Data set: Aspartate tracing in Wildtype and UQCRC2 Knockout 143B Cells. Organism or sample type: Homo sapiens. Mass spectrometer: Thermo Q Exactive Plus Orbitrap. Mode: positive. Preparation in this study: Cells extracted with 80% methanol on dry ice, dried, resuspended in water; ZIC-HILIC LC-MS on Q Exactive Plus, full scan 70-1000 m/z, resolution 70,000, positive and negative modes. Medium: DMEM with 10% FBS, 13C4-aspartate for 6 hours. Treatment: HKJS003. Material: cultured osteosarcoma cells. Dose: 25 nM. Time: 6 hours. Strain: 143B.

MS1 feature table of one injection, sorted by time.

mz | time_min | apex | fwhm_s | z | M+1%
184.060 | 6.04 | 2.8e4 | 6 | - | -
284.961 | 6.06 | 3.8e4 | 12 | - | -
199.133 | 6.06 | 3.0e4 | 10 | - | -
176.037 | 6.08 | 7.9e4 | 16 | - | -
282.119 | 6.08 | 7.4e4 | 19 | - | -
227.063 | 6.08 | 5.4e4 | 15 | - | -
143.081 | 6.08 | 5.1e4 | 106 | - | -
148.060 | 6.08 | 4.8e4 | 17 | - | -
393.297 | 6.08 | 4.4e4 | 42 | - | -
241.081 | 6.08 | 4.3e4 | 16 | - | -
264.195 | 6.08 | 3.4e4 | 9 | - | -
201.112 | 6.08 | 2.7e4 | 17 | - | -
403.111 | 6.11 | 4.9e4 | 17 | - | -
198.149 | 6.11 | 3.7e4 | 22 | - | -
96.064 | 6.11 | 2.7e4 | 25 | - | -
213.148 | 6.11 | 2.7e4 | 16 | - | -
192.024 | 6.13 | 1.1e5 | 16 | - | -
179.091 | 6.13 | 4.9e4 | 121 | - | -
204.134 | 6.13 | 4.8e4 | 12 | - | -
125.096 | 6.13 | 3.6e4 | 28 | - | -
267.143 | 6.13 | 3.3e4 | 22 | - | -
126.128 | 6.13 | 2.8e4 | 9 | - | -
258.108 | 6.16 | 2.1e5 | 19 | - | -
112.051 | 6.16 | 1.3e5 | 19 | - | -
170.117 | 6.16 | 9.8e4 | 35 | - | -
205.118 | 6.16 | 5.8e4 | 16 | - | -
194.154 | 6.16 | 5.2e4 | 103 | - | -
280.090 | 6.16 | 4.7e4 | 15 | - | -
209.154 | 6.16 | 3.7e4 | 29 | - | -
244.092 | 6.16 | 3.5e4 | 12 | - | -
119.016 | 6.16 | 3.3e4 | 13 | - | -
127.075 | 6.16 | 3.3e4 | 28 | - | -
255.231 | 6.16 | 3.0e4 | 22 | - | -
144.927 | 6.18 | 5.4e4 | 26 | - | -
134.060 | 6.18 | 3.6e4 | 22 | - | -
124.052 | 6.18 | 2.7e4 | 17 | - | -
121.040 | 6.21 | 9.0e4 | 16 | - | -
171.157 | 6.21 | 5.9e4 | 12 | - | -
228.098 | 6.21 | 4.1e4 | 13 | - | -
168.077 | 6.21 | 3.0e4 | 13 | - | -
192.175 | 6.21 | 2.4e4 | 10 | - | -
158.190 | 6.23 | 5.2e4 | 122 | - | -
295.128 | 6.23 | 4.9e4 | 20 | - | -
118.123 | 6.23 | 4.4e4 | 12 | - | -
170.165 | 6.23 | 3.4e4 | 17 | - | -
219.174 | 6.23 | 2.7e4 | 17 | - | -
141.138 | 6.23 | 2.6e4 | 12 | - | -
147.080 | 6.23 | 2.6e4 | 33 | - | -
282.154 | 6.23 | 2.6e4 | 10 | - | -
223.096 | 6.25 | 3.2e4 | 26 | - | -
206.154 | 6.25 | 3.2e4 | 23 | - | -
93.045 | 6.25 | 3.2e4 | 10 | - | -
135.117 | 6.25 | 3.1e4 | 15 | - | -
212.033 | 6.28 | 6.3e4 | 28 | - | -
115.087 | 6.28 | 4.6e4 | 116 | - | -
166.975 | 6.28 | 4.5e4 | 23 | - | -
192.102 | 6.28 | 3.4e4 | 12 | - | -
97.040 | 6.28 | 2.9e4 | 16 | - | -
128.953 | 6.30 | 1.1e5 | 28 | - | -
124.041 | 6.30 | 6.4e4 | 65 | - | -
89.073 | 6.30 | 4.4e4 | 78 | - | -
212.064 | 6.30 | 3.2e4 | 15 | - | -
261.144 | 6.33 | 1.0e5 | 28 | - | -
275.090 | 6.33 | 6.6e4 | 28 | - | -
105.954 | 6.33 | 5.4e4 | 39 | - | -
276.119 | 6.33 | 4.1e4 | 13 | - | -
158.165 | 6.33 | 3.3e4 | 23 | - | -
173.156 | 6.33 | 3.2e4 | 31 | - | -
225.138 | 6.33 | 2.7e4 | 10 | - | -
157.061 | 6.35 | 6.4e4 | 20 | - | -
122.096 | 6.35 | 3.2e4 | 33 | - | -
148.097 | 6.38 | 1.9e5 | 25 | - | -
115.095 | 6.38 | 6.3e4 | 189 | - | -
244.189 | 6.38 | 4.6e4 | 22 | - | -
147.055 | 6.38 | 3.1e4 | 15 | - | -
74.024 | 6.38 | 2.8e4 | 9 | - | -
182.048 | 6.40 | 8.4e4 | 19 | - | -
270.214 | 6.40 | 5.6e4 | 353 | - | -
130.106 | 6.40 | 4.8e4 | 13 | - | -
235.913 | 6.40 | 3.3e4 | 26 | - | -
332.185 | 6.40 | 3.2e4 | 17 | - | -
206.190 | 6.40 | 3.0e4 | 17 | - | -
288.202 | 6.42 | 7.6e4 | 23 | - | -
126.055 | 6.42 | 5.7e4 | 96 | - | -
399.250 | 6.42 | 5.5e4 | 76 | - | -
261.121 | 6.42 | 4.1e4 | 58 | - | -
101.071 | 6.42 | 3.0e4 | 10 | - | -
185.111 | 6.45 | 2.4e5 | 19 | - | -
220.925 | 6.45 | 3.2e4 | 22 | - | -
134.081 | 6.45 | 2.4e4 | 9 | - | -
221.074 | 6.47 | 8.4e4 | 16 | - | -
105.074 | 6.47 | 4.8e4 | 80 | - | -
212.116 | 6.47 | 4.3e4 | 31 | - | -
429.278 | 6.47 | 3.8e4 | 41 | - | -
114.104 | 6.47 | 3.8e4 | 16 | - | -
226.107 | 6.47 | 3.3e4 | 26 | - | -
358.233 | 6.47 | 3.1e4 | 16 | - | -
159.157 | 6.47 | 2.9e4 | 10 | - | -
209.068 | 6.47 | 2.7e4 | 23 | - | -
244.079 | 6.50 | 2.3e5 | 20 | - | -
